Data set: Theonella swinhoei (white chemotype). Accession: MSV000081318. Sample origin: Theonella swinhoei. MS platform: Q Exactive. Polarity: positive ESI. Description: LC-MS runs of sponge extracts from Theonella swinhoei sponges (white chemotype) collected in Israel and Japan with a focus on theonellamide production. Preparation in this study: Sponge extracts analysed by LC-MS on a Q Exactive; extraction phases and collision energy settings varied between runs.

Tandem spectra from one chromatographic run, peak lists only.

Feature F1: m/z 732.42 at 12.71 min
151.112:6 153.091:8 167.071:15 169.101:18 173.060:28 177.112:18 183.117:8 209.133:19 211.148:37 215.107:7 221.134:8 227.143:11 237.128:23 239.127:7 239.146:7 255.138:100 256.141:21 265.121:7 273.150:14 283.133:11 283.170:12 301.143:54 302.147:10 327.159:36 328.162:9 345.169:42 346.173:10 367.212:9

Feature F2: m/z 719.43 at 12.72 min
105.034:11 109.065:2 113.060:100 114.063:6 121.101:2 131.070:2 133.086:33 134.089:2 149.096:2 153.091:3 154.099:2 167.071:3 169.101:2 171.117:2 173.060:6 175.076:3 177.091:2 177.112:6 179.107:2 191.143:2 197.096:3 197.117:2 239.127:7 241.122:2 241.144:3 243.101:2 287.127:3 369.191:2

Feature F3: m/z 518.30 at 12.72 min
113.060:100 114.063:7 133.086:37 139.075:3 149.045:4 167.055:8 167.070:25 168.074:2 173.060:5 175.075:11 177.112:9 179.106:3 183.065:3 185.081:6 189.090:3 195.101:2 197.117:5 217.086:6 219.102:3 229.106:3 239.092:3 239.127:5 241.143:3 273.133:4 299.061:30 300.062:7 344.976:8 359.027:3

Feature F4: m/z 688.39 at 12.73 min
151.112:7 153.091:7 167.070:15 169.101:17 173.060:27 177.113:17 179.106:6 209.133:12 211.148:33 215.107:7 221.134:6 227.143:11 237.128:18 239.127:7 239.145:6 255.138:100 256.141:20 265.122:6 273.149:13 283.132:11 283.170:12 285.112:6 301.143:62 302.146:13 327.159:33 328.163:7 345.169:46 346.173:9

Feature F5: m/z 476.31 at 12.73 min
105.034:7 105.044:2 106.052:15 113.060:100 114.063:7 121.101:2 131.070:1 133.086:36 134.089:2 139.075:3 153.091:1 167.070:28 168.074:3 173.060:2 175.075:5 177.112:7 179.107:2 185.081:6 197.117:3 211.097:1 219.101:1 225.042:1 229.107:2 239.093:1 239.127:2 239.145:2 241.143:1 273.133:3

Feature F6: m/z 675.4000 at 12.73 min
105.034:11 109.065:2 113.060:100 114.063:6 121.101:2 123.117:2 133.086:30 134.089:2 149.096:2 151.112:2 153.091:3 167.070:4 169.101:2 173.060:5 175.076:4 177.091:2 177.112:5 179.106:2 191.143:2 195.102:2 197.097:2 197.117:2 215.107:2 217.086:2 239.127:8 241.142:3 243.102:3 287.127:2

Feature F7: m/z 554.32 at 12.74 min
133.086:100 139.075:9 141.091:9 149.060:7 151.112:8 153.091:8 167.070:49 169.101:9 173.060:19 177.113:22 185.081:11 195.080:7 211.148:17 227.142:7 227.200:8 237.127:6 239.147:6 241.143:6 255.138:73 273.147:8 281.116:6 283.133:9 285.112:6 295.169:6 301.143:47 327.159:15 345.169:24 395.208:9

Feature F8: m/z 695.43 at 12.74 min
149.096:13 151.112:23 153.091:17 157.086:9 167.071:17 173.060:25 175.076:34 177.091:14 177.112:27 179.107:40 191.143:8 195.081:9 195.102:22 197.117:75 209.154:9 211.148:9 219.101:17 219.137:9 225.112:12 239.128:83 240.131:14 241.143:100 242.147:12 277.182:9 281.175:10 367.213:22 395.209:10 693.345:28

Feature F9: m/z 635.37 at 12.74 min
133.086:100 134.090:5 135.081:5 141.091:5 149.096:4 151.112:6 153.091:7 154.099:5 157.086:6 163.076:7 167.070:14 173.060:14 175.076:7 175.096:4 177.112:30 179.107:11 181.086:5 191.143:4 195.101:4 197.117:12 209.154:4 225.112:27 239.127:16 240.132:4 241.143:21 251.091:4 293.138:4 395.206:5

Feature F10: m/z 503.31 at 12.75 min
105.034:8 105.045:2 106.052:9 107.086:1 113.060:100 114.063:7 115.076:2 133.086:34 134.089:2 139.076:2 141.091:2 151.112:2 153.091:2 157.086:2 167.070:14 169.102:2 173.060:4 175.076:3 177.113:5 179.107:3 185.081:3 195.081:2 197.118:3 209.154:2 225.111:2 239.128:3 241.143:3 273.134:2

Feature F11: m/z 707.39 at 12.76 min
149.060:29 149.096:19 151.112:19 153.091:47 163.075:19 167.071:70 169.101:23 173.060:78 175.076:44 177.091:21 177.112:90 179.107:31 187.112:42 195.080:21 195.101:20 197.117:26 213.091:21 215.107:31 219.102:28 225.112:83 239.127:100 241.142:32 251.090:26 283.177:20 285.111:19 293.140:20 367.213:33 369.190:21

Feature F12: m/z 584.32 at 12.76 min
133.086:81 135.081:15 141.091:7 151.112:7 153.091:9 167.070:40 169.101:7 173.060:34 177.112:20 185.081:9 195.081:6 197.117:7 211.148:7 227.143:11 227.201:19 229.106:6 237.128:11 239.127:6 241.143:10 255.138:100 256.141:21 273.147:8 283.133:7 285.111:7 287.128:11 301.143:25 345.169:22 346.173:6

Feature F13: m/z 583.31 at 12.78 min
133.086:68 135.081:14 139.076:5 151.112:7 153.091:7 167.070:45 169.101:6 173.060:31 177.112:18 179.107:5 185.081:8 197.117:7 211.148:7 215.106:5 227.143:13 227.201:23 229.107:6 237.128:11 239.128:7 241.143:7 255.138:100 256.141:23 273.148:6 283.133:9 285.111:5 301.143:26 302.147:7 345.170:21

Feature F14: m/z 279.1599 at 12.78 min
55.935:2 57.071:18 72.938:3 81.001:4 90.948:6 105.034:2 107.951:2 109.032:4 113.060:4 116.948:2 116.964:2 118.943:42 130.979:2 131.987:2 134.958:2 136.953:43 148.991:3 149.023:100 150.027:10 158.994:2 160.990:46 161.992:3 177.005:4 179.000:98 180.003:6 197.011:3 226.894:2 230.868:2

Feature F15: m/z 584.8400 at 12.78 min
133.086:100 135.081:14 139.076:8 153.091:10 167.070:62 169.101:8 173.060:34 177.112:31 185.081:13 195.080:8 197.096:8 197.116:9 217.086:8 227.144:13 227.200:27 237.128:10 239.105:8 239.128:8 241.121:8 241.143:11 255.138:84 256.141:18 283.133:9 285.111:9 287.127:14 295.168:8 301.144:22 345.169:20

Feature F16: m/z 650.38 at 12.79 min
90.064:2 105.034:11 106.052:4 109.102:2 113.060:100 114.063:7 121.102:3 123.117:2 131.070:2 133.086:35 134.089:2 149.096:3 151.112:4 153.091:4 167.070:6 173.060:7 175.076:10 177.091:4 177.112:5 179.107:7 195.102:6 197.117:12 217.086:3 219.102:4 239.128:15 240.131:3 241.143:12 251.090:2

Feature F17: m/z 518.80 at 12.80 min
113.060:100 114.063:7 133.086:30 139.075:3 149.045:5 167.055:7 167.070:37 168.074:4 173.060:3 175.076:7 177.113:6 185.081:8 189.091:2 197.117:5 217.086:3 225.043:2 229.106:5 239.092:2 239.127:4 241.143:4 273.133:5 299.062:27 300.062:8 301.059:3 344.976:8 345.978:2 359.028:3 517.240:2

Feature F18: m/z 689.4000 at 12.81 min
151.112:6 153.091:6 167.071:12 169.101:12 173.060:22 177.112:14 199.075:4 209.133:8 211.148:26 212.151:5 215.107:6 227.143:10 237.128:15 239.127:6 239.150:5 255.138:100 256.141:22 273.149:13 283.132:9 283.170:7 301.143:59 302.147:14 327.159:25 328.163:7 329.174:5 345.169:45 346.173:11 367.212:6

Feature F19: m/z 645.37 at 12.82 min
135.081:7 151.112:6 153.091:3 167.070:4 169.101:5 173.060:13 177.113:7 199.075:2 209.133:4 211.148:11 215.107:3 227.143:8 237.128:10 238.131:3 239.128:3 255.138:100 256.141:22 257.143:2 273.149:12 274.152:3 283.132:10 283.169:3 301.143:57 302.147:15 327.159:12 328.162:3 345.169:39 346.173:10

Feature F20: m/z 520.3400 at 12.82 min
113.060:100 114.063:8 133.086:32 134.090:2 139.076:4 149.045:6 167.055:9 167.070:40 168.074:4 173.059:2 175.076:5 177.112:8 185.081:8 197.117:5 211.096:3 225.042:2 229.106:4 239.094:3 239.127:5 241.144:3 273.134:5 281.049:3 299.062:31 300.062:9 301.059:6 344.977:8 345.975:2 359.028:3

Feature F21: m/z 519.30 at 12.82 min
113.060:100 114.063:7 133.086:29 134.090:2 139.076:4 149.045:5 167.055:7 167.070:42 168.074:4 173.060:3 175.076:6 177.112:7 185.081:10 195.101:2 197.118:4 211.095:2 229.107:4 239.127:5 241.143:3 273.133:5 281.050:2 299.062:26 300.063:7 301.060:4 344.976:7 345.976:2 359.029:3 517.243:3

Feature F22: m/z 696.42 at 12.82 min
149.096:11 151.112:25 153.091:14 157.086:8 167.071:20 169.101:10 169.122:7 173.060:28 175.076:26 177.091:16 177.112:27 179.107:39 195.081:14 195.102:16 197.117:75 198.121:9 211.149:12 219.102:14 225.111:12 239.128:72 240.132:13 241.143:100 242.147:16 255.139:7 279.173:8 295.169:7 323.164:12 694.350:19

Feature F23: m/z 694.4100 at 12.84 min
105.034:13 106.052:2 113.060:100 114.063:6 121.101:3 123.117:2 133.086:33 149.096:3 151.112:5 153.091:4 167.071:5 173.060:9 175.076:8 177.091:4 177.112:5 179.107:8 195.081:4 195.102:5 197.117:12 217.086:3 219.102:3 225.111:3 239.128:17 240.132:3 241.143:15 323.161:3 367.216:3 369.191:3

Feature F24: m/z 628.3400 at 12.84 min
133.086:37 135.081:13 151.112:6 153.091:5 167.070:17 169.101:5 173.060:24 177.112:9 197.096:4 209.133:5 211.148:6 215.107:5 227.143:13 227.201:10 237.128:13 239.128:5 241.144:5 255.138:100 256.141:23 273.150:9 283.133:8 285.111:4 287.127:6 301.143:29 302.147:7 327.159:7 345.169:25 346.173:6

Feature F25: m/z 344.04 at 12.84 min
89.060:12 98.985:100 101.024:1 105.034:1 113.060:2 116.995:2 133.086:9 174.992:39 176.989:8 177.112:2 251.000:5 252.997:3

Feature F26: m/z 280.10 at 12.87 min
72.938:2 87.045:1 89.941:1 90.948:3 105.034:1 107.951:2 113.060:4 116.964:2 118.943:17 130.979:2 131.987:2 134.974:1 136.953:18 148.990:2 149.023:79 150.027:8 151.977:2 158.994:2 160.990:47 161.992:3 167.034:1 176.985:1 177.005:4 179.000:100 180.003:7 197.011:3 226.894:2 230.868:1

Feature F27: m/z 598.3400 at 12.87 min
133.086:100 139.075:9 151.112:8 153.091:7 167.070:55 169.101:14 173.060:24 177.113:23 179.107:7 185.081:11 195.080:11 199.075:7 211.149:20 225.110:8 227.143:11 237.128:10 239.106:8 255.138:88 273.152:12 281.118:7 283.133:10 283.173:11 295.168:8 299.127:8 301.143:60 323.162:7 327.159:28 345.169:38

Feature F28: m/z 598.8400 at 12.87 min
133.086:100 135.081:7 139.076:8 149.060:6 151.112:8 153.091:8 167.070:48 169.101:14 173.060:26 177.113:24 185.081:11 195.081:8 199.075:8 211.148:22 225.112:7 227.144:11 227.200:8 237.128:12 239.127:7 255.138:99 256.141:9 273.151:14 283.135:9 283.171:11 301.143:69 323.163:6 327.160:30 345.170:36

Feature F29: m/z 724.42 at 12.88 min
105.034:10 106.052:2 107.086:2 109.065:2 113.060:100 114.063:7 131.070:2 133.086:30 134.089:2 135.081:3 137.096:2 149.060:2 151.112:2 153.091:3 157.086:2 163.075:3 167.070:4 173.060:8 175.075:2 177.112:5 179.107:4 181.086:2 181.122:3 197.117:4 207.101:2 225.112:12 239.128:3 241.143:5

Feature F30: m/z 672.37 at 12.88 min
151.112:6 153.091:6 167.070:13 169.101:8 173.060:29 177.112:12 179.107:5 197.096:5 209.133:6 211.148:9 215.107:6 225.112:7 227.143:12 227.201:14 237.128:15 239.128:7 241.143:7 255.138:100 256.141:24 273.150:9 283.133:8 285.111:6 287.127:8 301.143:27 302.148:6 327.159:7 345.169:30 346.173:8

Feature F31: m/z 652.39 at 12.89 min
139.075:7 149.096:11 151.112:25 153.091:10 167.070:35 169.101:12 169.122:7 173.060:23 175.076:28 177.091:12 177.112:32 179.107:40 185.081:8 195.081:10 195.102:19 197.117:73 198.121:10 203.107:7 211.148:12 219.102:12 225.111:10 239.127:62 240.131:14 241.143:100 242.147:13 295.170:12 323.162:8 650.323:20

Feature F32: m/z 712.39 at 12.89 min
153.091:18 167.071:48 169.101:14 173.060:43 175.076:15 177.112:32 179.107:16 195.081:36 197.117:18 213.091:10 217.086:9 239.106:15 239.127:30 241.143:29 249.164:13 253.125:12 255.139:14 257.116:9 277.184:10 279.175:38 280.178:10 295.168:26 323.163:100 324.166:23 341.176:12 367.190:29 395.182:10 413.195:27

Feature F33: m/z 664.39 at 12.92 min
105.034:15 106.052:5 107.086:3 109.065:2 113.060:100 114.063:7 121.101:2 131.070:2 133.086:39 134.089:3 135.081:3 149.060:3 153.091:5 163.075:2 167.070:7 173.060:6 175.076:3 177.112:6 179.107:4 181.122:2 187.112:5 195.081:2 197.117:3 215.107:2 225.112:7 239.128:6 241.143:5 367.212:4

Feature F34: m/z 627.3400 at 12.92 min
133.086:100 135.081:14 139.075:9 151.112:9 153.091:10 167.070:52 169.101:12 173.060:43 177.113:24 179.106:9 185.081:12 197.117:13 211.148:20 215.107:9 225.110:10 227.143:13 227.201:32 237.129:13 239.127:11 241.143:14 255.138:98 256.142:19 283.131:9 285.112:14 301.143:26 327.159:12 345.169:25 346.171:8

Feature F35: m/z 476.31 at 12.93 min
105.034:4 106.052:15 113.060:100 114.063:7 131.070:1 133.086:25 134.090:2 139.075:4 150.078:1 165.073:1 167.070:41 168.074:4 173.060:2 175.075:2 177.112:4 179.107:1 185.081:8 197.117:2 211.097:2 229.107:4 239.128:1 241.144:1 253.107:1 273.133:3 299.063:1 314.154:1 317.159:1

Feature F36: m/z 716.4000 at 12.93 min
149.060:4 151.112:6 153.091:5 167.070:5 169.101:6 173.060:25 175.076:4 177.112:8 209.133:6 211.148:8 215.107:5 225.112:4 227.143:13 227.201:8 237.128:14 239.128:6 241.142:4 255.138:100 256.141:23 273.149:9 283.132:9 285.112:4 287.127:4 301.143:28 302.147:7 327.159:9 345.169:32 346.173:9

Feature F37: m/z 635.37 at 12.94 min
133.086:100 135.081:10 149.060:8 149.096:8 151.112:17 153.091:12 157.086:9 163.075:12 167.070:39 173.060:31 175.075:15 177.091:9 177.112:25 179.107:29 181.086:10 181.122:12 185.081:7 195.083:7 195.101:7 197.117:33 203.107:7 219.102:7 225.112:64 226.115:8 239.127:38 240.131:8 241.143:55 242.147:8

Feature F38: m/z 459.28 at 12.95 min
105.034:10 106.052:11 113.060:100 114.063:7 121.101:2 125.000:2 133.086:29 134.089:2 139.075:2 149.060:2 151.112:2 153.091:2 167.070:27 168.074:1 169.101:2 173.060:4 175.076:3 177.113:5 179.107:4 185.081:6 197.117:3 225.042:2 225.112:2 229.107:3 239.096:2 241.143:2 273.133:4 299.062:2

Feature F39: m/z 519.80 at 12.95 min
113.060:100 114.063:8 133.086:28 139.075:5 149.045:5 167.055:8 167.070:46 168.074:5 173.060:3 175.076:4 177.112:6 179.107:3 185.081:9 197.117:5 211.096:2 225.043:2 229.107:5 239.094:2 239.127:4 241.143:3 273.133:7 281.050:2 299.062:26 300.062:8 301.059:5 344.976:7 345.976:2 359.027:2

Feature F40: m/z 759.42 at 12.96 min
105.034:30 113.060:100 114.063:7 133.086:42 135.081:9 149.060:4 151.112:4 153.091:5 167.070:5 169.101:6 173.060:20 175.076:5 177.112:8 179.107:4 211.148:5 225.111:4 227.143:5 227.201:4 237.128:8 239.128:4 241.143:4 255.138:38 256.141:8 257.117:5 299.062:6 301.143:8 329.138:5 345.169:11

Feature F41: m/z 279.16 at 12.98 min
72.938:2 81.001:2 89.940:1 90.948:3 105.034:1 107.951:1 109.032:3 113.060:4 116.964:2 118.943:16 130.979:1 131.987:2 134.974:1 136.953:15 148.990:2 149.023:70 150.027:7 151.977:1 158.994:2 160.990:48 161.992:3 176.985:1 177.005:5 179.000:100 180.003:6 197.011:3 226.893:1 230.868:1

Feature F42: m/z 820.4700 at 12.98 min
113.060:100 114.063:7 133.086:65 135.081:10 151.112:6 153.091:7 167.070:29 169.101:10 173.060:27 175.076:6 177.112:13 185.081:6 209.133:9 211.148:18 227.143:9 237.128:16 239.124:9 255.138:88 256.141:17 273.151:9 283.133:8 283.170:6 301.143:30 302.146:6 327.160:15 345.169:31 346.173:7 367.214:8

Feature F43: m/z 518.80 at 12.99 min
113.060:100 114.063:7 133.086:29 139.076:5 149.045:5 167.055:7 167.070:50 168.074:5 173.060:3 175.075:6 177.112:6 179.107:3 185.081:10 189.091:3 197.117:6 211.096:2 217.086:4 229.107:5 239.127:5 241.143:4 273.133:5 299.062:31 300.063:8 301.061:3 344.976:8 345.976:2 359.028:3 517.243:5

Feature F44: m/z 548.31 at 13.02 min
114.063:19 131.071:5 133.086:100 134.089:7 139.075:11 149.060:6 151.112:8 153.091:6 157.086:7 163.076:6 167.070:96 168.074:9 173.060:17 175.075:6 177.112:23 179.107:12 181.086:6 181.122:5 185.081:18 195.121:5 197.117:14 211.097:6 225.112:27 229.107:11 239.128:7 241.143:14 246.117:5 273.133:15

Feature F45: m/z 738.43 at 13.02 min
105.034:12 113.060:100 114.063:6 121.102:3 123.117:2 133.086:30 134.090:3 135.081:2 149.096:4 151.112:4 153.091:4 167.071:4 173.060:7 175.076:6 177.091:4 177.112:5 179.107:7 195.102:5 197.117:11 217.086:3 219.101:2 225.111:3 239.128:17 240.131:3 241.143:14 279.158:4 367.215:2 369.191:8

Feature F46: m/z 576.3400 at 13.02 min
131.070:5 133.086:100 134.089:6 135.081:5 139.075:7 149.060:8 153.091:10 161.096:5 167.070:38 169.101:5 173.060:16 175.076:6 177.113:27 179.107:9 181.123:5 185.081:7 187.112:14 189.091:12 195.080:5 197.117:7 225.112:17 239.127:11 241.143:8 253.105:5 259.132:5 285.111:6 437.236:7 481.264:5

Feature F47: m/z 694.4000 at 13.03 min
105.034:12 106.052:2 113.060:100 114.063:6 121.101:3 123.117:3 133.086:31 149.096:3 151.112:6 153.091:3 167.071:5 173.060:7 175.075:7 177.091:4 177.112:6 179.107:9 189.091:2 195.102:6 197.117:14 217.086:4 219.101:3 225.111:3 239.128:19 240.131:3 241.143:16 253.105:2 369.192:3 461.236:2

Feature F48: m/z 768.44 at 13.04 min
107.086:2 109.065:2 109.102:2 113.060:100 114.063:6 133.086:26 134.089:2 135.081:3 137.096:2 149.060:2 151.112:2 153.091:4 157.086:2 163.075:3 167.070:4 173.060:8 175.076:2 177.112:5 179.106:3 181.086:2 181.122:8 197.117:3 207.101:2 225.112:16 226.115:2 239.127:2 241.143:3 253.105:2

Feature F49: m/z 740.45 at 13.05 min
153.091:11 157.086:8 167.070:19 169.101:9 173.060:32 175.076:20 177.091:13 177.112:26 179.107:40 195.081:8 195.102:16 197.117:69 198.121:9 203.107:7 211.149:8 219.102:10 225.111:14 239.128:65 240.131:13 241.143:100 242.147:16 253.105:8 299.062:18 359.029:7 413.193:8 437.237:7 505.262:8 738.375:32

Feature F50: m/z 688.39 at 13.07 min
151.112:12 153.091:8 167.070:16 169.101:26 173.060:36 177.112:21 185.096:9 209.133:10 211.148:68 215.107:12 221.134:9 227.143:16 237.128:19 239.148:10 241.143:10 255.138:100 256.141:18 273.149:23 283.132:14 283.170:16 301.143:79 302.147:17 327.159:36 328.163:8 329.174:17 343.153:10 345.169:57 346.174:13

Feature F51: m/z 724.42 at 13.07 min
151.112:5 153.091:9 157.086:8 163.075:10 167.070:10 169.050:6 173.060:21 174.063:3 175.075:4 177.113:15 179.107:13 181.087:7 181.122:51 182.126:5 195.081:4 197.117:11 207.101:8 225.112:100 226.116:13 239.128:10 239.149:3 241.143:18 247.112:5 251.090:4 253.106:10 269.138:4 283.177:4 367.215:3
